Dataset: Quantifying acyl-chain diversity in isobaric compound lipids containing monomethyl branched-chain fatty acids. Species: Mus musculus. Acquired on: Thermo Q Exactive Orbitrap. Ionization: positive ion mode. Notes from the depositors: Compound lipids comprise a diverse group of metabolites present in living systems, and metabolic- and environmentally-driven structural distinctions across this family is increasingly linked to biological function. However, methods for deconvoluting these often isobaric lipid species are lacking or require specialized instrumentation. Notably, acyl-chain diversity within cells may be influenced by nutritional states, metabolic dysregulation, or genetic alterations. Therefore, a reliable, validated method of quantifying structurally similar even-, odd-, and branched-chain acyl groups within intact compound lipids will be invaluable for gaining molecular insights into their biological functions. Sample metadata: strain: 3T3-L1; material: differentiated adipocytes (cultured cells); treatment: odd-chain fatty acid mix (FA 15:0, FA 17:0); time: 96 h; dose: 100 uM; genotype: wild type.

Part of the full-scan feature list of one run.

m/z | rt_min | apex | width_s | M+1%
601.480 | 20.59 | 4.0e5 | 11 | 46
663.496 | 20.59 | 3.6e5 | 5 | 52
534.524 | 20.60 | 2.8e6 | 6 | 39
794.569 | 20.60 | 2.2e6 | 7 | 48
552.534 | 20.60 | 1.7e6 | 6 | 39
764.571 | 20.60 | 8.0e5 | 16 | 63
750.558 | 20.60 | 6.9e5 | 18 | 62
574.516 | 20.60 | 5.8e5 | 5 | 43
860.613 | 20.60 | 5.4e5 | 6 | 42
438.348 | 20.60 | 4.8e5 | 17 | -
822.597 | 20.60 | 4.8e5 | 15 | 61
1263.830 | 20.60 | 4.0e5 | 6 | 61
706.537 | 20.61 | 2.0e6 | 6 | 48
515.412 | 20.63 | 1.7e6 | 9 | 34
532.439 | 20.63 | 9.7e5 | 10 | 32
759.572 | 20.63 | 8.3e5 | 9 | -
735.660 | 20.63 | 6.9e5 | 8 | 54
560.470 | 20.63 | 6.6e5 | 10 | 33
834.597 | 20.64 | 3.0e6 | 6 | 51
796.621 | 20.64 | 2.2e6 | 8 | 41
710.592 | 20.64 | 1.5e6 | 11 | 42
771.637 | 20.64 | 1.3e6 | 8 | -
568.566 | 20.64 | 9.3e5 | 7 | 39
764.639 | 20.64 | 6.5e5 | 8 | 63
1486.080 | 20.64 | 5.3e5 | 4 | 72
754.535 | 20.66 | 3.4e6 | 7 | 44
736.608 | 20.66 | 2.8e6 | 9 | 50
782.605 | 20.66 | 2.5e6 | 6 | 47
591.534 | 20.66 | 2.1e6 | 7 | 41
1464.100 | 20.66 | 1.3e6 | 5 | 89
465.357 | 20.66 | 7.7e5 | 9 | 30
833.673 | 20.66 | 5.5e5 | 7 | 45
819.659 | 20.66 | 5.4e5 | 6 | 46
1544.162 | 20.66 | 4.7e5 | 6 | 103
435.321 | 20.67 | 5.6e5 | 14 | -
676.526 | 20.69 | 9.4e5 | 7 | 47
1434.089 | 20.69 | 8.2e5 | 5 | 82
742.617 | 20.69 | 5.0e5 | 6 | 49
724.608 | 20.69 | 3.9e5 | 8 | 49
740.558 | 20.70 | 2.8e6 | 9 | 64
724.524 | 20.70 | 1.7e6 | 7 | 48
750.537 | 20.70 | 7.2e5 | 6 | 49
803.662 | 20.70 | 5.0e5 | 6 | 47
462.297 | 20.70 | 4.2e5 | 6 | 28
758.221 | 20.72 | 3.5e6 | 6 | 76
782.569 | 20.72 | 2.1e6 | 7 | 45
650.535 | 20.72 | 1.1e6 | 6 | 40
561.523 | 20.72 | 6.0e5 | 8 | 38
1484.104 | 20.72 | 4.5e5 | 4 | 76
670.562 | 20.72 | 3.7e5 | 6 | 50
735.608 | 20.72 | 3.5e5 | 6 | -
774.542 | 20.73 | 1.5e6 | 6 | 49
1454.095 | 20.73 | 4.0e5 | 5 | 104
784.582 | 20.74 | 1.6e6 | 7 | 39
1368.382 | 20.74 | 4.9e5 | 5 | -
800.556 | 20.74 | 4.4e5 | 5 | -
778.574 | 20.76 | 4.1e6 | 8 | 50
1369.384 | 20.76 | 7.8e5 | 5 | 119
1516.164 | 20.76 | 4.6e5 | 8 | 87
1513.135 | 20.76 | 4.2e5 | 3 | 105
1601.224 | 20.76 | 4.1e5 | 7 | 131
1520.166 | 20.76 | 3.8e5 | 7 | 73
1550.209 | 20.77 | 1.9e6 | 6 | 107
1490.152 | 20.77 | 1.3e6 | 4 | 58
1540.166 | 20.77 | 1.2e6 | 5 | 83
811.097 | 20.79 | 4.7e5 | 7 | -
826.630 | 20.80 | 2.6e6 | 8 | 50
784.621 | 20.80 | 1.3e6 | 8 | 24
1598.206 | 20.80 | 1.0e6 | 5 | 99
797.623 | 20.80 | 9.8e5 | 8 | -
523.472 | 20.80 | 9.1e5 | 7 | -
731.573 | 20.80 | 4.2e5 | 10 | -
563.464 | 20.80 | 4.2e5 | 8 | -
200.829 | 20.80 | 4.0e5 | 6 | -
732.589 | 20.82 | 2.0e6 | 7 | 52
826.571 | 20.82 | 1.4e6 | 10 | 52
634.539 | 20.82 | 1.1e6 | 6 | 40
558.509 | 20.82 | 8.2e5 | 5 | 33
822.633 | 20.82 | 7.3e5 | 6 | 58
524.475 | 20.82 | 5.2e5 | 5 | -
285.242 | 20.82 | 4.4e5 | 6 | -
864.648 | 20.82 | 3.6e5 | 16 | 72
758.605 | 20.83 | 3.9e6 | 8 | 43
705.558 | 20.83 | 8.3e5 | 13 | 29
299.257 | 20.83 | 4.0e5 | 6 | -
313.273 | 20.84 | 3.4e6 | 6 | 23
1558.178 | 20.84 | 1.3e6 | 5 | 101
660.554 | 20.84 | 1.2e6 | 7 | 44
567.497 | 20.84 | 1.1e6 | 6 | 48
593.513 | 20.84 | 8.4e5 | 7 | 31
325.273 | 20.84 | 4.4e5 | 6 | -
1581.161 | 20.84 | 4.3e5 | 4 | 71
696.577 | 20.84 | 3.5e5 | 9 | 40
575.503 | 20.86 | 2.8e6 | 7 | 46
766.574 | 20.86 | 2.4e6 | 8 | 54
339.289 | 20.86 | 2.3e6 | 7 | 20
793.553 | 20.86 | 8.9e5 | 8 | -
629.550 | 20.86 | 8.6e5 | 7 | 38
605.454 | 20.86 | 6.0e5 | 8 | -
754.617 | 20.86 | 3.9e5 | 12 | -
